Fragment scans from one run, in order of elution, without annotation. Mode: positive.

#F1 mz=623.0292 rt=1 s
mz;Relative intensity [%]
477.984;34
540.010;72
623.032;100

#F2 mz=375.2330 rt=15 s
mz;Relative intensity [%]
83.047;22
98.096;6
99.098;4
116.064;17
116.101;43
117.068;4
127.067;5
129.094;4
158.107;100
159.109;7
169.974;3
186.136;8
187.058;3
198.073;5
201.110;4
296.189;7

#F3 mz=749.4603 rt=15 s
mz;Relative intensity [%]
83.047;4
115.070;3
116.067;2
116.101;9
127.069;2
158.108;27
159.114;4
185.947;3
201.918;3
220.052;2
398.265;2
434.275;3
435.284;2
573.369;20
574.372;7
591.377;91
592.381;33
593.380;7
594.380;2
689.174;5
747.274;3
749.460;100

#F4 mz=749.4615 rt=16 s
mz;Relative intensity [%]
83.048;5
112.891;2
115.070;4
116.065;2
116.101;17
127.069;2
158.107;40
159.112;2
186.136;2
201.920;2
398.265;3
416.268;2
434.279;6
435.283;1
573.368;19
574.371;7
575.373;2
589.358;1
591.378;100
592.379;31
593.381;7
749.462;71

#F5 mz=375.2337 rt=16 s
mz;Relative intensity [%]
83.048;29
98.094;10
116.064;20
116.101;25
129.095;5
158.108;100
159.111;7
169.977;6
174.135;5
176.057;4
185.948;9
186.137;25
191.058;6
220.054;6

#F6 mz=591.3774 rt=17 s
mz;Relative intensity [%]
113.059;4
116.065;17
116.101;30
158.108;87
159.111;11
169.973;3
185.946;5
186.135;8
191.063;4
200.025;3
201.917;4
207.037;7
223.013;5
226.008;4
241.999;4
398.258;7
416.272;5
434.280;13
435.284;4
573.371;15
574.373;6
591.377;100

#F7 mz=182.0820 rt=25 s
mz;Relative intensity [%]
91.058;100
92.063;12
94.044;6
95.051;38
103.057;6
107.053;39
108.055;6
117.060;11
118.067;6
119.052;27
120.060;6
123.046;12
124.052;5
136.077;19
137.087;7

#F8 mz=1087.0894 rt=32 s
mz;Relative intensity [%]
166.088;13
167.091;3
922.010;100
923.003;16

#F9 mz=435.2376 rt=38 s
mz;Relative intensity [%]
116.072;10
140.072;16
141.103;13
168.065;16
169.097;14
183.150;11
185.096;10
188.071;52
201.123;11
203.104;100
204.109;9
205.099;11
211.144;10
229.117;10
229.154;10
231.097;47
233.149;16
244.166;37
285.178;9
325.186;31
341.180;9
358.206;18

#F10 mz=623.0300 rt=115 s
mz;Relative intensity [%]
120.080;14
136.007;15
188.068;17
266.034;14
269.931;19
341.038;12
344.952;22
393.974;18
397.965;20
413.986;14
415.969;18
430.853;12
433.980;18
455.987;38
475.988;41
479.998;17
515.814;18
540.000;71
542.032;12
558.028;29
560.042;13
623.035;100

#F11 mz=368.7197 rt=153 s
mz;Relative intensity [%]
84.084;11
115.052;11
129.104;100
130.113;10
141.102;18
150.067;11
156.094;10
159.076;15
162.068;8
185.136;8
200.147;8
209.090;11
226.155;31
227.100;14
232.118;8
243.136;8
244.165;22
258.090;9
258.147;11
337.188;11
340.198;10
358.197;9

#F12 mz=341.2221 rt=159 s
mz;Relative intensity [%]
84.084;12
110.074;100
111.078;14
113.072;12
127.124;11
129.105;11
183.148;10
185.129;28
190.088;7
209.132;10
217.109;7
224.139;14
229.152;9
236.174;11
274.207;12
276.167;10
278.126;9
280.165;36
284.212;10
297.195;8
315.196;11
319.717;9

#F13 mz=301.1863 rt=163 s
mz;Relative intensity [%]
84.084;20
85.084;9
86.106;13
110.074;21
111.076;11
112.091;13
116.073;13
129.104;100
130.109;11
139.089;12
153.067;16
167.094;14
183.126;13
195.112;11
200.155;31
201.125;10
201.151;12
211.118;13
213.092;14
231.095;12
240.131;21
272.132;32

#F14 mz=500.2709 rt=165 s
mz;Relative intensity [%]
84.084;16
129.066;8
129.105;38
130.110;8
185.092;11
187.111;11
215.139;11
222.123;11
230.117;14
240.134;23
243.132;21
244.091;8
260.198;12
273.150;8
286.141;13
341.179;9
351.166;9
369.178;52
370.183;22
444.228;11
498.297;10
500.273;100

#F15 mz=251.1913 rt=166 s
mz;Relative intensity [%]
84.085;100
85.070;6
85.089;10
86.100;7
110.075;5
112.081;6
119.086;5
129.105;78
130.087;7
130.108;9
151.027;6
152.147;16
164.077;7
180.148;6
197.166;22
200.109;5
224.179;5
225.158;8
227.969;5
241.125;12
242.190;7
243.166;10

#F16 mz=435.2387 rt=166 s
mz;Relative intensity [%]
140.074;13
142.087;8
147.116;8
158.084;8
159.081;7
168.066;20
169.097;10
185.090;7
186.083;7
197.125;12
203.103;100
204.104;9
231.098;77
232.100;11
233.150;9
244.167;27
280.126;9
302.131;9
320.190;8
325.190;21
358.207;16
396.221;18

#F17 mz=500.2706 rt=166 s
mz;Relative intensity [%]
84.084;19
110.076;14
129.104;100
130.107;14
139.089;14
195.116;32
197.126;22
198.126;19
205.095;18
222.126;58
223.109;13
240.135;70
241.136;26
243.134;17
260.195;14
273.119;15
280.164;13
286.141;27
341.190;17
351.162;24
369.177;34
482.278;12

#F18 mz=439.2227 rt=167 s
mz;Relative intensity [%]
110.073;34
129.103;18
143.120;60
156.079;14
166.088;19
171.116;40
187.108;17
215.140;100
226.120;20
227.105;25
235.118;37
239.117;15
247.111;15
267.107;34
352.200;27
354.169;91
354.669;39
356.141;40
378.138;25
396.148;47
424.145;37
427.177;15

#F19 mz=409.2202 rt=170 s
mz;Relative intensity [%]
120.079;27
129.101;30
132.084;24
141.104;15
157.112;17
157.133;14
159.093;35
166.087;24
170.058;22
181.061;18
182.082;21
185.162;18
197.130;19
201.124;100
212.142;18
217.081;27
226.115;13
227.067;28
231.128;14
366.678;14
371.230;14
386.187;15

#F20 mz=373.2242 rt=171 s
mz;Relative intensity [%]
84.062;13
84.083;12
86.101;21
129.104;100
132.106;20
136.081;16
141.102;16
158.118;12
173.129;30
184.098;12
201.122;22
215.138;14
227.075;16
229.119;15
229.154;16
240.133;21
241.114;12
250.097;13
256.168;16
258.153;15
260.197;27
354.214;13

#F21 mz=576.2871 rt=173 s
mz;Relative intensity [%]
110.075;8
187.107;9
198.126;6
211.103;9
226.123;7
229.155;8
243.138;8
259.092;9
263.141;9
274.137;8
311.169;6
316.105;7
318.166;8
320.171;8
321.171;7
326.211;6
348.164;18
471.236;6
512.260;8
545.304;8
574.275;9
576.290;100

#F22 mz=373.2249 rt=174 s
mz;Relative intensity [%]
84.047;10
84.083;28
86.101;24
129.104;100
130.108;13
136.075;10
141.102;9
156.104;27
173.128;9
184.098;9
195.113;10
197.125;10
201.124;76
202.129;10
205.098;8
215.141;15
223.109;9
229.157;11
240.132;49
258.144;18
260.196;32
371.226;11

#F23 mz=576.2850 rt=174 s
mz;Relative intensity [%]
84.084;13
156.083;11
203.103;14
215.142;18
217.078;15
244.093;24
245.077;11
320.175;11
321.182;11
326.190;10
348.162;46
373.157;11
471.239;10
512.309;10
518.745;11
560.250;10
566.737;10
567.783;19
573.242;10
573.284;11
574.310;17
576.284;100

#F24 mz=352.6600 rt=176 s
mz;Relative intensity [%]
84.084;39
86.099;35
106.070;34
110.074;87
119.053;15
120.083;100
125.073;13
129.104;41
130.092;13
136.078;92
137.081;13
147.119;15
169.061;14
177.078;15
178.032;23
205.044;13
222.082;13
252.139;17
258.099;23
275.123;69
314.136;55
340.159;13

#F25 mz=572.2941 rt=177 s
mz;Relative intensity [%]
116.073;13
129.103;25
171.080;12
187.069;16
187.108;15
217.088;12
229.154;100
230.157;26
267.130;15
286.099;15
310.173;14
344.152;16
345.182;13
359.160;18
416.701;13
454.282;13
456.232;15
458.244;17
464.719;23
501.176;13
569.286;17
570.304;14

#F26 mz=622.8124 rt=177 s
mz;Relative intensity [%]
155.087;9
201.126;27
203.102;100
204.104;13
215.143;13
243.129;15
269.136;10
330.162;14
416.186;26
445.177;10
456.710;9
464.720;22
465.224;11
471.236;12
507.258;28
507.770;12
531.231;10
533.233;10
608.276;10
620.293;14
621.259;16
621.302;24

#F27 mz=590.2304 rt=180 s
mz;Relative intensity [%]
86.100;21
98.098;21
110.074;16
116.073;22
120.086;21
143.118;17
158.046;40
158.117;21
166.089;23
167.087;16
183.110;32
185.058;19
197.130;18
201.124;37
203.064;21
231.062;22
235.129;17
244.129;18
273.071;100
360.099;25
388.097;39
481.733;17

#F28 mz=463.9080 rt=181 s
mz;Relative intensity [%]
86.099;29
110.072;21
120.082;34
136.076;22
201.087;12
201.125;25
215.140;100
216.143;20
226.124;12
229.130;12
243.135;12
254.161;12
263.139;13
267.113;18
270.147;12
354.169;37
356.143;12
424.145;12
424.224;17
453.234;14
454.242;31
461.750;13

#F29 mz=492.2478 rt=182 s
mz;Relative intensity [%]
102.059;19
119.084;31
120.084;13
129.069;15
129.103;40
156.074;13
173.123;13
187.108;13
187.145;16
195.079;17
197.126;18
202.122;26
215.137;18
230.112;100
231.092;16
231.118;15
235.111;16
242.151;18
250.123;14
261.091;13
263.141;35
414.165;13

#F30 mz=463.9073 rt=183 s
mz;Relative intensity [%]
86.100;20
102.057;20
110.073;58
129.103;36
136.081;20
171.079;28
187.111;25
201.124;30
215.139;100
216.096;26
221.104;27
227.102;28
228.136;23
229.119;25
243.136;20
244.089;21
263.138;26
267.106;20
352.196;33
354.168;60
356.144;21
454.236;59

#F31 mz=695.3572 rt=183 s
mz;Relative intensity [%]
215.137;13
216.140;4
229.118;5
300.139;5
345.162;5
373.205;4
384.164;4
407.180;4
437.204;7
472.191;4
481.210;13
482.219;4
491.928;4
574.805;4
588.784;4
636.798;4
642.938;4
667.336;5
686.861;4
692.366;6
693.334;10
695.358;100

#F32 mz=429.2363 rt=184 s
mz;Relative intensity [%]
84.085;25
86.101;18
110.072;18
120.084;26
124.089;16
129.104;100
156.102;15
173.131;27
184.150;13
197.131;23
201.084;19
201.124;55
215.141;38
226.132;13
227.115;14
229.119;22
229.154;66
230.155;18
247.140;14
281.122;16
301.156;16
356.178;14

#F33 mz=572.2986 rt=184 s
mz;Relative intensity [%]
116.076;19
129.106;33
201.126;21
203.107;36
215.140;22
217.138;19
229.117;19
229.153;85
231.100;61
328.225;19
337.686;18
345.185;19
416.184;18
442.226;56
447.199;18
450.722;20
456.207;52
456.714;23
464.721;100
465.218;23
507.269;69
543.273;56

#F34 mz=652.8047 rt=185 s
mz;Relative intensity [%]
86.101;8
129.106;18
173.063;4
187.109;4
201.124;4
203.098;6
226.116;8
229.118;6
244.128;7
258.144;7
276.151;4
351.226;4
355.163;6
358.172;5
389.236;5
410.193;4
465.724;4
521.262;7
531.262;6
650.981;4
651.285;13
652.800;100

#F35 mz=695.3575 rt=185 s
mz;Relative intensity [%]
110.072;13
215.137;24
216.099;9
229.160;9
231.169;9
244.091;11
253.112;10
357.188;10
437.183;13
474.214;10
481.211;26
482.211;12
497.236;10
514.252;13
515.262;9
588.307;11
590.251;9
603.671;10
686.361;9
692.344;21
693.376;17
695.357;100

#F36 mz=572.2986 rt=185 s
mz;Relative intensity [%]
129.107;34
183.150;22
187.109;21
203.103;62
204.104;21
215.140;23
216.135;19
229.156;100
231.096;37
240.138;19
313.186;32
416.190;41
416.696;22
424.213;26
442.231;57
450.729;30
456.210;31
464.722;43
465.223;31
507.264;71
521.262;23
543.276;29

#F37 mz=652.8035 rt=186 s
mz;Relative intensity [%]
86.098;6
102.056;5
129.105;11
147.117;5
201.125;10
226.118;8
229.120;17
229.152;6
244.126;12
276.150;7
358.188;6
388.151;5
389.234;7
410.184;7
415.163;6
430.148;7
450.729;6
483.219;5
530.756;10
573.305;6
651.296;7
652.803;100

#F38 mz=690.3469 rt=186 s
mz;Relative intensity [%]
127.088;12
157.099;11
185.093;27
185.129;42
189.089;12
190.053;12
201.128;12
251.105;23
268.129;16
286.133;12
399.169;15
417.182;12
435.188;100
436.190;16
437.187;12
448.712;15
506.224;35
507.224;12
541.295;14
688.347;24
688.387;18
690.355;32

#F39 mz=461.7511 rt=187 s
mz;Relative intensity [%]
102.058;15
110.073;51
120.082;13
129.105;21
136.077;18
165.059;14
182.082;22
197.128;15
199.074;16
199.108;14
201.125;37
215.139;100
216.100;20
227.101;17
253.165;16
354.171;14
356.148;14
357.218;17
396.149;18
454.239;27
459.306;26
461.750;47

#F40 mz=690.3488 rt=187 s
mz;Relative intensity [%]
86.098;10
115.088;9
136.077;9
169.096;7
185.092;29
185.131;15
201.123;8
230.108;8
242.113;8
251.107;34
268.132;17
286.141;18
310.179;8
344.138;8
357.178;8
387.222;8
399.172;12
435.189;100
436.191;18
437.190;10
506.229;26
690.354;11

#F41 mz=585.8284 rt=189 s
mz;Relative intensity [%]
129.105;77
159.079;11
159.093;18
183.149;17
215.137;12
230.112;23
244.089;11
244.131;10
247.147;18
292.161;26
440.244;11
454.258;13
462.761;33
472.242;13
476.765;13
522.273;11
526.313;12
526.803;17
577.320;13
583.305;14
584.252;11
585.826;100

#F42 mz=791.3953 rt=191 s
mz;Relative intensity [%]
145.098;6
185.093;11
223.082;5
251.104;9
252.103;4
286.174;30
329.144;4
357.214;21
399.174;4
413.316;4
417.186;4
435.188;100
436.189;9
437.188;5
506.234;8
507.220;8
619.311;6
624.322;5
642.358;5
665.354;4
788.354;4
791.393;14

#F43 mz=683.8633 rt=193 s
mz;Relative intensity [%]
136.078;6
182.082;7
195.117;9
229.154;17
233.149;5
276.109;7
298.133;5
393.206;7
469.231;6
470.296;5
483.216;9
516.217;7
526.251;7
571.270;7
590.765;6
656.353;6
665.354;7
674.374;14
680.343;9
681.342;8
682.307;10
683.863;100

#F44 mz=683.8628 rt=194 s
mz;Relative intensity [%]
129.105;6
187.106;6
215.137;5
229.156;5
244.094;7
297.120;4
313.190;6
353.218;5
465.202;5
483.219;15
525.259;5
554.255;6
567.795;6
618.820;6
619.328;5
665.345;6
674.371;19
675.371;8
680.361;5
681.317;6
681.826;4
683.858;100

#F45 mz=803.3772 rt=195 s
mz;Relative intensity [%]
242.112;19
245.075;18
298.176;20
311.133;33
371.118;19
389.126;21
415.255;84
416.258;25
424.217;41
442.227;20
472.275;42
555.200;50
559.307;57
573.217;51
640.295;30
650.276;38
668.285;100
669.292;30
686.301;71
687.305;24
785.371;23
803.377;92

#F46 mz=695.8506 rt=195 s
mz;Relative intensity [%]
215.135;24
216.100;26
244.093;73
323.209;15
351.203;14
352.196;19
357.174;76
400.220;15
514.256;50
544.296;14
567.271;26
572.283;13
574.810;19
596.306;22
613.331;23
674.350;21
674.836;14
684.370;18
687.363;14
687.831;14
693.391;16
695.846;100

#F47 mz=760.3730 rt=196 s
mz;Relative intensity [%]
155.083;18
187.112;15
244.093;11
268.160;15
300.158;21
339.200;30
358.165;17
384.151;16
405.176;37
409.218;14
415.251;22
454.229;25
497.246;11
519.294;11
568.300;13
575.263;18
611.275;22
629.285;20
717.357;32
719.378;12
743.345;23
760.370;100

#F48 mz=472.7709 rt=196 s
mz;Relative intensity [%]
86.099;19
110.073;14
120.081;25
129.104;41
136.078;56
173.126;15
201.123;65
202.087;23
215.139;38
229.119;74
229.154;100
230.075;25
231.099;14
233.147;15
240.135;17
243.132;15
244.162;23
245.192;17
246.135;15
341.184;15
389.730;24
471.261;15

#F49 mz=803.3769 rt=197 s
mz;Relative intensity [%]
185.093;21
242.113;29
280.166;28
298.172;27
311.135;30
355.197;21
371.119;28
389.128;24
415.254;100
416.256;21
424.220;52
442.229;25
472.274;36
555.204;61
559.313;43
573.216;29
650.274;23
668.288;90
669.291;44
686.296;66
687.304;24
803.376;69

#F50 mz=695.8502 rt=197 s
mz;Relative intensity [%]
199.070;22
215.139;26
216.098;28
244.093;83
323.208;17
357.175;76
358.184;15
471.255;15
497.237;20
514.258;32
544.299;14
564.239;15
567.280;26
574.315;23
613.334;29
614.339;15
674.348;30
674.845;41
684.366;16
685.362;17
687.341;24
695.853;100

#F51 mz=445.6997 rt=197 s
mz;Relative intensity [%]
110.074;33
120.083;100
136.077;73
159.092;94
165.056;37
170.059;31
173.130;41
182.083;68
201.125;43
202.082;31
221.128;32
229.153;40
245.186;38
269.157;29
287.168;60
297.155;43
315.166;28
324.144;70
341.169;34
404.170;35
416.180;32
444.175;38

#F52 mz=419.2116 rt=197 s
mz;Relative intensity [%]
86.100;52
114.056;27
120.083;100
127.051;29
129.103;55
132.104;28
143.121;95
166.088;63
171.115;30
172.075;27
187.146;97
199.180;88
201.123;32
215.142;41
218.153;52
221.131;38
249.127;39
270.183;30
284.123;52
285.128;28
341.188;31
397.219;43

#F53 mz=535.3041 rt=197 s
mz;Relative intensity [%]
86.102;18
120.085;16
129.106;85
130.110;14
136.075;29
141.108;14
166.087;16
201.121;22
229.153;23
231.063;18
235.112;17
243.135;18
244.131;17
247.141;17
249.161;16
272.165;23
279.168;16
292.162;40
389.729;17
463.265;18
491.248;19
535.299;100

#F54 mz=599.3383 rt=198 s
mz;Relative intensity [%]
86.101;23
129.107;21
136.080;18
143.120;16
155.084;20
171.116;22
197.128;21
200.098;16
203.103;27
229.121;17
241.082;19
242.150;25
243.131;16
256.131;28
284.122;100
299.170;33
300.155;25
369.218;37
397.209;42
398.206;17
486.257;34
599.335;43

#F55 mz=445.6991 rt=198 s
mz;Relative intensity [%]
86.100;40
110.074;44
120.082;100
136.077;73
159.093;84
160.096;22
170.061;32
173.093;23
173.129;59
182.082;51
201.089;24
201.123;61
202.082;40
245.187;32
269.161;51
275.124;41
287.172;27
297.154;28
315.163;30
324.144;51
332.654;25
341.163;24

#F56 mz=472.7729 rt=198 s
mz;Relative intensity [%]
124.090;26
129.104;52
132.106;26
136.077;100
143.120;32
166.088;20
173.128;21
188.137;18
197.128;21
201.125;28
215.139;64
229.120;24
229.156;64
230.075;25
230.157;26
231.059;18
231.091;21
231.166;30
243.135;25
245.190;32
377.714;19
389.717;25

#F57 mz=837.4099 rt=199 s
mz;Relative intensity [%]
120.083;13
172.069;10
243.135;9
306.148;14
323.173;9
413.182;10
441.176;16
442.179;15
458.191;9
498.222;11
515.240;24
606.255;10
614.348;21
629.321;19
655.309;18
672.331;21
725.639;9
794.412;29
795.401;12
820.378;35
821.386;22
837.409;100

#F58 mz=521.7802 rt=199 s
mz;Relative intensity [%]
120.070;17
120.082;25
129.103;30
136.079;100
203.104;31
217.080;19
243.133;18
245.080;20
279.132;21
317.186;41
331.182;34
356.174;25
366.720;22
398.718;36
399.724;23
440.248;37
448.256;20
451.231;30
462.251;19
479.217;20
491.261;19
521.776;58

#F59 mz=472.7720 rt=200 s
mz;Relative intensity [%]
86.099;14
127.091;14
129.105;48
136.078;28
166.087;26
173.126;14
189.086;18
191.085;21
199.188;17
201.122;45
215.140;61
229.119;18
229.154;100
230.076;30
230.117;20
231.064;16
231.169;24
244.131;24
245.185;20
246.146;18
286.136;15
410.231;14

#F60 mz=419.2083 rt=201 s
mz;Relative intensity [%]
86.100;24
102.059;19
120.083;60
129.105;24
136.075;14
143.119;65
150.059;19
155.048;16
156.082;17
159.089;13
166.086;54
171.114;39
172.072;18
183.151;14
187.108;15
187.145;100
188.147;15
215.139;31
249.125;23
284.087;14
300.128;17
301.113;13

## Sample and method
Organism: Homo sapiens
Acquired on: maXis
Preparation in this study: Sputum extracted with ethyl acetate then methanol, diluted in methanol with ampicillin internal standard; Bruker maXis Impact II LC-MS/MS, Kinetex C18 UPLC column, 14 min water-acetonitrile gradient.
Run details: clinical group: cystic fibrosis; material: sputum; extract: ethyl acetate and methanol; method: Bruker maXis Impact II, C18 reversed-phase LC-MS/MS
Dataset: Longitudinal CF Sputum Samples
Keywords: Cystic Fibrosis
Repository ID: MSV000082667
